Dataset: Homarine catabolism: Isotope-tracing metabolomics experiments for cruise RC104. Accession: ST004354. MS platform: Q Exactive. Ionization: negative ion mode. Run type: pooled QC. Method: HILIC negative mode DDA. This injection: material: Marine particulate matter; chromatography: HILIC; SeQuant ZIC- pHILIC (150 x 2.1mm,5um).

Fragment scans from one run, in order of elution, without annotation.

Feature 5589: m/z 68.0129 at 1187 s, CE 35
[50.0024   37%; 65.9973   4%; 68.0129   100%]

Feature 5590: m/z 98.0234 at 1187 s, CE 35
[66.0085   3%; 70.0286   5%; 80.0242   3%; 95.8646   2%; 98.0236   100%]

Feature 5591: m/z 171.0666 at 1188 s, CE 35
[51.0365   2%; 58.0495   3%; 58.9745   3%; 65.0133   41%; 74.9926   5%; 81.0446   9%; 89.0133   24%; 103.0291   4%; 105.0446   31%; 106.0398   8%; 118.0400   3%; 127.0753   6%; 129.0325   3%; 129.0446   12%; 130.0400   18%; 144.0193   3%; 144.0557   41%; 145.0398   3%; 148.9609   4%; 171.0668   100%]

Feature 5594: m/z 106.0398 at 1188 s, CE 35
[64.0180   11%; 65.0133   16%; 106.0399   100%]

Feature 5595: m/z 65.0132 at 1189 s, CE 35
[64.0055   2%; 64.9691   1%; 65.0133   100%]

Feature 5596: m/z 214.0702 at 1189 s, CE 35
[63.9612   1%; 64.9690   3%; 65.9570   10%; 66.9649   22%; 92.0494   8%; 93.0334   1%; 136.0228   1%; 138.0386   5%; 142.0039   1%; 142.9965   8%; 146.0966   9%; 148.1122   13%; 150.1189   1%; 158.0075   4%; 214.0703   100%]

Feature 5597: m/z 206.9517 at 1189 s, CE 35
[74.9925   1%; 132.9833   7%; 188.9413   1%; 206.9519   100%]

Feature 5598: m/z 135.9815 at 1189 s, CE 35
[58.9383   5%; 64.0723   5%; 65.0133   12%; 67.0290   20%; 75.9934   7%; 78.8713   5%; 78.9578   13%; 81.0446   11%; 92.0242   5%; 94.0399   7%; 95.0238   19%; 96.0319   28%; 106.0399   25%; 109.0396   21%; 118.0399   24%; 133.9841   8%; 135.9816   100%]

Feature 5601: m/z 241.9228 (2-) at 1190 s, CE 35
[69.5306   11%; 74.9926   89%; 75.9933   12%; 97.7465   10%; 159.9308   9%; 173.0703   10%; 175.9746   21%; 202.9535   14%; 211.8557   9%; 215.9438   44%; 215.9536   13%; 216.4439   27%; 219.9269   13%; 221.1611   14%; 221.1718   15%; 228.4440   10%; 228.9329   67%; 228.9440   44%; 229.4329   37%; 229.4444   22%; 237.9496   16%; 241.9226   100%; 250.9387   37%; 251.4389   30%; 254.9250   12%; 330.9144   14%; 330.9358   17%; 401.8873   10%]

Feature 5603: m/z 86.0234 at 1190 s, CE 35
[54.7565   5%; 66.5872   5%; 69.5137   5%; 77.4189   6%; 79.0532   5%; 86.0235   100%]

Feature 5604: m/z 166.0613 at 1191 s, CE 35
[65.0134   5%; 67.0290   4%; 68.0193   4%; 74.9926   11%; 79.9561   100%; 80.9640   11%; 81.0447   10%; 82.0398   12%; 90.0086   5%; 97.0396   14%; 108.0552   4%; 123.0553   4%; 124.0505   22%; 125.0345   9%; 136.0507   4%; 138.0663   5%; 139.0504   7%]

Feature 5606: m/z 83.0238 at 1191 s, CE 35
[65.0132   2%; 65.9973   1%; 68.0003   1%; 83.0238   100%]

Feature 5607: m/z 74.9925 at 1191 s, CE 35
[74.9926   100%]

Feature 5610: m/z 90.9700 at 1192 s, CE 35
[50.0024   11%; 59.9661   1%; 64.0181   1%; 74.9896   14%; 75.9612   1%; 76.9186   1%; 90.9702   100%]

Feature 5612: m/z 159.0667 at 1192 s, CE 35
[65.0133   52%; 65.9973   5%; 66.0086   7%; 74.9926   67%; 76.9901   12%; 78.9176   88%; 81.0445   4%; 89.0133   9%; 90.0086   10%; 90.9703   6%; 91.0289   16%; 92.0242   6%; 92.9661   4%; 93.0528   12%; 104.0243   3%; 105.0445   5%; 106.0399   100%; 116.0242   8%; 118.0399   33%; 119.0476   21%; 132.0192   10%; 132.0556   55%; 132.9833   10%; 133.0398   4%; 135.9816   4%; 144.0430   7%; 151.0376   4%; 159.0668   79%]

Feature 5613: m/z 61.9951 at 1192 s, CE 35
[60.9919   1%; 61.9872   100%; 61.9952   49%]

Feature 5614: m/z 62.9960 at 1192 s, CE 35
[62.9961   100%]

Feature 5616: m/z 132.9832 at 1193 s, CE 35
[65.0134   2%; 74.9926   8%; 91.0290   2%; 93.0000   2%; 106.0398   1%; 132.9833   100%]

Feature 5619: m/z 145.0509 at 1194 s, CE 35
[64.0152   4%; 64.0180   4%; 65.0131   5%; 77.0132   9%; 118.0399   100%; 145.0510   37%]

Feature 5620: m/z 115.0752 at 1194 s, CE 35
[63.0519   4%; 63.9516   4%; 71.0126   6%; 71.0489   15%; 73.0395   25%; 74.0135   4%; 74.9926   46%; 76.0614   4%; 77.0851   6%; 80.9797   4%; 89.0132   8%; 115.0753   100%]

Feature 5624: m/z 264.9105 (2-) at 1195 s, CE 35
[74.9925   15%; 78.9577   8%; 172.9763   9%; 198.9552   10%; 203.9463   13%; 216.4375   11%; 216.9362   22%; 217.4359   9%; 225.4427   17%; 225.9414   56%; 226.4418   16%; 229.9259   18%; 238.4324   17%; 238.9312   54%; 238.9479   30%; 239.4314   19%; 246.9317   9%; 251.4214   7%; 251.9081   7%; 251.9209   46%; 252.4218   15%; 260.4276   9%; 260.9250   11%; 266.9468   7%; 273.9272   15%; 290.9224   100%; 308.9331   46%; 316.9019   20%]

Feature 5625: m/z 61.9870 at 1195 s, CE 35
[60.9919   1%; 61.9872   100%; 61.9952   49%]

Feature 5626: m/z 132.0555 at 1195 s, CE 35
[50.0024   4%; 64.0180   7%; 65.0133   16%; 67.0290   57%; 74.9926   18%; 77.0133   3%; 81.0446   17%; 90.0166   3%; 91.0290   100%; 93.0000   4%; 105.0447   34%; 132.0557   88%]

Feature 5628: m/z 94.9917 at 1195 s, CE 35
[76.9688   100%; 94.9918   58%]

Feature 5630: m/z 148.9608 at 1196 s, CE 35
[74.9926   61%; 75.9933   2%; 106.0399   3%; 148.9609   100%]

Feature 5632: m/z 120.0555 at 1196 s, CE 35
[51.9073   1%; 61.9872   1%; 65.0133   5%; 65.9972   1%; 79.0289   5%; 83.0014   1%; 93.0081   1%; 93.0333   1%; 93.0446   2%; 94.9918   7%; 105.0321   1%; 120.0556   100%]

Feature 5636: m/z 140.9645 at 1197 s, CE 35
[63.9612   5%; 74.9926   100%]

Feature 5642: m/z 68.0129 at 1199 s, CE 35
[50.0024   38%; 65.9973   3%; 68.0129   100%]

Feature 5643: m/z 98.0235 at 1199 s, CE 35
[66.0086   5%; 80.0128   2%; 82.8769   2%; 90.0751   2%; 98.0235   100%]

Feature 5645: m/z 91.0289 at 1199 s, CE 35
[50.0024   26%; 59.9661   4%; 64.0181   4%; 65.0132   2%; 71.9345   2%; 74.9895   29%; 91.0289   100%]

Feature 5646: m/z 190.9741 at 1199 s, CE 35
[74.9926   1%; 90.9701   1%; 108.0555   1%; 132.9833   2%; 150.9586   1%; 164.9385   2%; 190.9742   100%]

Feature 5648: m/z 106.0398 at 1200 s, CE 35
[64.0180   10%; 65.0133   16%; 79.0290   1%; 106.0398   100%]

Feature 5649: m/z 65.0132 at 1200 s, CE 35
[64.0055   2%; 65.0133   100%]

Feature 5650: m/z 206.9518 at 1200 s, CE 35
[74.9926   1%; 132.9833   7%; 148.9607   1%; 206.9518   100%]

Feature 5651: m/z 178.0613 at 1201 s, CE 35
[50.9639   22%; 56.0628   22%; 61.9872   45%; 65.9972   31%; 82.0398   47%; 107.0237   27%; 109.0395   49%; 119.0239   41%; 136.0506   59%; 137.0349   36%; 137.9405   23%; 148.0508   33%; 151.0506   64%; 151.0614   32%; 157.8920   21%; 160.0512   25%; 169.1833   20%; 178.0616   100%]

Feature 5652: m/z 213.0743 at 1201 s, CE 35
[63.9612   10%; 64.9690   22%; 65.9684   2%; 66.9649   1%; 92.0493   4%; 93.0527   4%; 136.0428   3%; 137.0462   2%; 141.0006   4%; 142.0042   5%; 146.0966   1%; 147.0999   8%; 148.1123   1%; 149.1156   13%; 156.0115   2%; 157.0152   3%; 213.0780   100%]

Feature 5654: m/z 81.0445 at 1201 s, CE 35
[64.0181   5%; 65.0133   18%; 68.9772   1%; 78.9577   1%; 81.0446   100%]

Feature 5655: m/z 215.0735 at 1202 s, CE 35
[64.9691   1%; 65.9570   13%; 66.9649   22%; 74.9925   2%; 92.0494   3%; 93.0335   1%; 93.0527   4%; 120.0556   1%; 132.9833   2%; 138.0384   3%; 139.0419   2%; 142.9964   4%; 143.9998   5%; 144.0078   4%; 147.0999   9%; 148.9609   12%; 149.1155   14%; 158.0074   1%; 159.0111   3%; 172.0032   1%; 174.9403   3%; 188.9536   1%; 192.9511   3%; 192.9720   1%; 215.0737   100%]

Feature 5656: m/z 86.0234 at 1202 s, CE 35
[52.6861   4%; 53.9270   4%; 73.2813   4%; 75.2814   5%; 75.7359   5%; 86.0235   100%]

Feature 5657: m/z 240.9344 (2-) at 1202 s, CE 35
[50.0950   9%; 60.9919   14%; 66.6769   13%; 72.6027   13%; 74.9926   100%; 106.0401   11%; 129.7596   10%; 134.9809   14%; 174.9736   82%; 200.9536   13%; 214.0728   16%; 214.9547   15%; 215.2941   10%; 215.4551   13%; 218.9641   13%; 222.0116   29%; 223.9601   14%; 224.4609   19%; 227.9443   25%; 228.4449   28%; 240.9343   28%; 249.9405   31%; 250.4408   37%; 266.9259   14%; 304.5958   11%; 328.9381   29%; 329.9390   12%; 412.9071   13%]

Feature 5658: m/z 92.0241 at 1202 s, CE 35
[50.0024   7%; 65.0133   100%; 92.0241   60%]

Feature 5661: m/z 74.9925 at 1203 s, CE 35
[74.9926   100%]

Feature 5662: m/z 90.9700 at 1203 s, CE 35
[50.0024   6%; 59.9661   2%; 64.0180   2%; 69.9819   1%; 70.0300   1%; 74.0491   1%; 74.9895   10%; 90.9701   100%]

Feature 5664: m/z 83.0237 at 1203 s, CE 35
[65.0133   1%; 65.9973   1%; 83.0238   100%]

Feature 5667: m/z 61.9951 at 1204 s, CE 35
[60.9919   1%; 61.9872   100%; 61.9952   49%]

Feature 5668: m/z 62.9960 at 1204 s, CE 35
[60.9919   1%; 62.9961   100%]

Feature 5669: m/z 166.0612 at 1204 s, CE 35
[55.0532   3%; 58.0287   4%; 65.0133   5%; 67.0290   4%; 74.9926   11%; 79.9561   100%; 80.9639   6%; 81.0446   10%; 82.0399   13%; 83.0239   4%; 83.0434   4%; 97.0395   15%; 107.9274   3%; 109.0396   10%; 113.1051   4%; 123.0555   4%; 124.0506   20%; 125.0347   6%; 139.0505   10%]

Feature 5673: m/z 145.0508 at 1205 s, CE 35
[64.0181   4%; 65.0133   6%; 77.0133   10%; 91.0289   4%; 101.0595   5%; 104.0243   3%; 118.0400   100%; 132.1191   3%; 145.0511   39%]

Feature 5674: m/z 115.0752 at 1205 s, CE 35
[56.0421   4%; 56.0599   4%; 65.0133   6%; 71.0127   5%; 71.0490   17%; 73.0395   25%; 74.9926   45%; 88.0180   5%; 89.0133   6%; 97.0281   5%; 115.0753   100%]

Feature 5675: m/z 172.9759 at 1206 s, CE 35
[65.0133   7%; 67.0289   4%; 74.9926   46%; 81.0445   3%; 90.9700   8%; 91.0289   6%; 105.0446   3%; 106.0400   4%; 119.0241   7%; 131.0352   4%; 131.0815   13%; 132.0556   11%; 132.9833   100%; 133.9840   4%; 146.0350   12%; 146.0712   5%; 154.9471   5%; 154.9588   22%; 172.9761   86%]

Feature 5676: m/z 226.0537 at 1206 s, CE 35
[57.0334   91%; 63.9612   4%; 64.9691   3%; 74.9925   4%; 92.0494   7%; 93.0333   4%; 141.0006   31%; 156.0116   100%; 212.9457   4%; 226.0539   57%]
